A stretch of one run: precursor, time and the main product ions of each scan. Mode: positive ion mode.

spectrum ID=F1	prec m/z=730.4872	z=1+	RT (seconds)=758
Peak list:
74.0970; 999
75.9329; 55
85.9248; 47
147.1857; 165
183.1622; 809
185.1590; 163
216.9026; 366
303.3115; 87
303.3476; 82
618.2240; 52
694.6672; 62
//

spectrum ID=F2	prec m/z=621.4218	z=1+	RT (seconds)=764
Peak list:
74.0969; 999
147.1850; 64
183.1621; 419
185.1589; 89
216.7647; 111
216.7913; 71
303.3126; 47
//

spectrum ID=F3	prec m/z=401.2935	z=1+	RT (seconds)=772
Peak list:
57.0705; 51
74.0970; 999
143.8584; 50
183.1625; 122
303.3427; 65
//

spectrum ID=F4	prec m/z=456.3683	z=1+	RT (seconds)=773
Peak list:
153.0032; 203
155.0188; 166
171.0139; 999
197.0660; 337
303.3075; 96
303.3450; 111
//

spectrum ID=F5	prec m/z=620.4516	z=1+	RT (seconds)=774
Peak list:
57.0705; 135
74.0969; 999
217.1026; 142
//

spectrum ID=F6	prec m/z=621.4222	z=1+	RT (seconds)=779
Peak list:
74.0970; 999
147.1848; 78
183.1621; 509
185.1585; 110
461.2305; 40
//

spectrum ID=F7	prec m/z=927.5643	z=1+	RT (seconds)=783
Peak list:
91.0391; 49
92.9822; 45
291.1923; 67
303.3337; 66
405.1345; 76
497.3066; 95
509.2696; 51
659.3568; 329
671.3182; 109
762.6737; 40
765.5049; 94
927.5627; 999
//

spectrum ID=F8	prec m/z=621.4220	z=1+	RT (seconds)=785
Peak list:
66.9503; 56
74.0969; 999
104.9069; 60
121.0418; 69
147.1859; 86
183.1622; 503
185.1597; 160
316.0723; 59
475.2127; 162
487.2164; 83
501.2285; 113
561.2483; 248
562.2565; 106
//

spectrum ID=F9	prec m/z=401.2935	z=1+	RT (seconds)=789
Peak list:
58.9956; 45
74.0970; 999
174.7877; 44
183.1620; 114
303.3353; 82
//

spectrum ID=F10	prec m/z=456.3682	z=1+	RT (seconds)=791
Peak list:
83.9736; 68
153.0038; 168
155.0193; 184
171.0141; 999
197.0673; 290
217.0337; 369
303.3312; 136
433.3525; 75
//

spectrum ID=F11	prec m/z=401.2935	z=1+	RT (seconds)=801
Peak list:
74.0970; 999
147.1856; 42
183.1624; 134
//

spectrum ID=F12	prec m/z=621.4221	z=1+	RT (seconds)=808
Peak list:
74.0970; 999
147.1848; 97
183.1622; 504
185.1590; 142
303.3377; 57
388.1040; 45
//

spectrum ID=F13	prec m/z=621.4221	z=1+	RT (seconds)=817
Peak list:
74.0970; 999
147.1857; 138
160.9375; 54
164.0558; 59
183.1622; 631
185.1601; 114
300.7959; 51
303.3086; 73
303.3432; 68
//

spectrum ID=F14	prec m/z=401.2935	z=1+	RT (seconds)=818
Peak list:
69.0151; 41
74.0969; 999
99.9871; 41
141.8363; 42
147.1856; 47
183.1619; 126
303.3334; 96
313.0071; 47
396.1061; 48
//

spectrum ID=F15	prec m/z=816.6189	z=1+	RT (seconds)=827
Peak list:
57.0705; 138
74.0970; 999
//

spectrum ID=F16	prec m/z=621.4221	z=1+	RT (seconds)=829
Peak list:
74.0970; 999
114.0798; 45
147.1855; 105
183.1621; 601
185.1596; 160
//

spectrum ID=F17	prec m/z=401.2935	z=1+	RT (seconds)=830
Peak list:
74.0969; 999
95.0857; 43
147.1853; 58
183.1625; 101
216.7487; 198
303.3421; 52
//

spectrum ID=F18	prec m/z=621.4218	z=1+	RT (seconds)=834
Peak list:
74.0970; 999
114.9311; 45
147.1850; 69
183.1623; 533
185.1585; 110
//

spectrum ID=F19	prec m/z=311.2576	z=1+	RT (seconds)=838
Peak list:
55.0549; 446
57.0341; 469
57.0706; 331
67.0509; 57
67.0548; 430
69.0705; 999
71.0860; 173
74.0967; 58
75.8721; 45
79.0547; 150
81.0705; 521
83.0495; 47
83.0860; 748
85.1016; 77
93.0704; 254
95.0859; 484
97.0648; 142
97.1016; 400
107.0855; 146
109.1012; 129
111.0802; 61
111.1171; 103
121.1012; 357
123.1164; 83
125.0967; 51
135.1168; 240
149.1324; 146
219.2101; 44
311.2568; 607
//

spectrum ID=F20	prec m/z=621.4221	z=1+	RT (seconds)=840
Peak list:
74.0970; 999
147.1855; 121
166.0919; 41
183.1620; 487
185.1591; 140
303.3195; 99
//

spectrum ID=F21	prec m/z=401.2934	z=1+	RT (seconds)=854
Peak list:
74.0970; 999
183.1626; 134
216.8064; 143
//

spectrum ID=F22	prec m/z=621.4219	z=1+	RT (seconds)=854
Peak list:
74.0969; 999
147.1856; 121
183.1622; 602
185.1597; 182
303.3195; 96
//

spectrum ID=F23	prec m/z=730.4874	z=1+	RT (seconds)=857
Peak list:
74.0970; 999
147.1856; 124
183.1622; 917
185.1590; 201
292.2269; 42
303.3153; 87
//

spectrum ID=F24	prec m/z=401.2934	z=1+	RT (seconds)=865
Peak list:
74.0969; 999
147.1861; 44
183.1623; 131
216.7918; 160
303.3292; 42
//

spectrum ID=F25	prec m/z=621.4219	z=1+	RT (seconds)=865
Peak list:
74.0969; 999
147.1852; 122
183.1620; 523
185.1590; 148
//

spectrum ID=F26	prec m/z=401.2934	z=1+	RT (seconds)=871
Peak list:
74.0970; 999
183.1619; 134
216.7792; 68
216.8044; 168
303.3304; 73
//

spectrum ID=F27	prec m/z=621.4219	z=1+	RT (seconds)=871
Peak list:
74.0970; 999
147.1855; 82
183.1621; 561
185.1595; 144
447.6808; 44
//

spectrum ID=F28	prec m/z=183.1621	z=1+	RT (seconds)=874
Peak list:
57.0707; 106
74.0970; 999
155.0852; 113
165.0704; 44
//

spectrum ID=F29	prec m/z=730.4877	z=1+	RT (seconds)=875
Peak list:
74.0970; 999
95.0477; 43
147.1855; 132
183.1619; 844
185.1590; 144
197.8009; 43
217.1686; 284
303.3231; 86
499.1886; 43
//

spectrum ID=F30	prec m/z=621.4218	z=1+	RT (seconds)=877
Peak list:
74.0970; 999
147.1852; 88
183.1621; 543
185.1597; 139
//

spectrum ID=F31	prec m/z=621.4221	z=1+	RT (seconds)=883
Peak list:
74.0970; 999
147.1855; 108
183.1624; 428
185.1588; 118
//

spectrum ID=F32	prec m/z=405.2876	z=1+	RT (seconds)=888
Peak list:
74.0970; 999
89.9032; 62
91.9319; 82
156.0856; 65
184.2117; 72
303.3188; 195
//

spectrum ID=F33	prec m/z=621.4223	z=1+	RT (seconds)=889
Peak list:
74.0970; 999
147.1856; 93
183.1621; 539
185.1596; 133
303.3168; 60
//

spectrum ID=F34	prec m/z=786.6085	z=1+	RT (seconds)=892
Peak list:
57.0705; 137
74.0970; 999
219.0075; 114
//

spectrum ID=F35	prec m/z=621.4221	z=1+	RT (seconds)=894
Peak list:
74.0969; 999
147.1851; 70
183.1622; 497
185.1587; 148
303.3359; 63
//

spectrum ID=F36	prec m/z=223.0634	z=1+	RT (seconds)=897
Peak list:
56.9652; 121
73.0475; 187
91.0575; 228
114.9799; 125
131.0013; 542
149.0119; 999
166.1153; 125
167.0225; 314
//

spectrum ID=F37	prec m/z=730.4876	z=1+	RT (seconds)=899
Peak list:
74.0969; 999
121.1008; 40
147.1854; 137
183.1621; 796
185.1589; 154
297.2417; 45
303.3337; 70
533.4565; 41
//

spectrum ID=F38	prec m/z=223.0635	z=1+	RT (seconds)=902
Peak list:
56.9654; 264
91.0575; 135
131.0017; 389
149.0124; 999
167.0228; 289
209.0126; 135
223.0630; 217
//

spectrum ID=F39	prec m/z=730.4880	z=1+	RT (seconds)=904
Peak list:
74.0970; 999
147.1852; 152
183.1622; 926
185.1594; 161
292.2280; 56
303.3390; 62
//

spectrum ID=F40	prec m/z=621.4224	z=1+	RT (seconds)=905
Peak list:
74.0969; 999
147.1858; 76
183.1621; 482
185.1594; 129
216.7807; 185
303.3232; 44
//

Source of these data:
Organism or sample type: Synechococcus elongatus
Instrument: Q Exactive HF
Preparation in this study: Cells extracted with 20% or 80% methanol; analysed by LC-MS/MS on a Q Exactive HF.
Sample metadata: extract: 80% methanol; strain: PCC 7942; genotype: wild type
Study: Non-targeted metabolomics of Escherichia coli and Synechococcus elongatus cell extract WT and deltacutA mutant
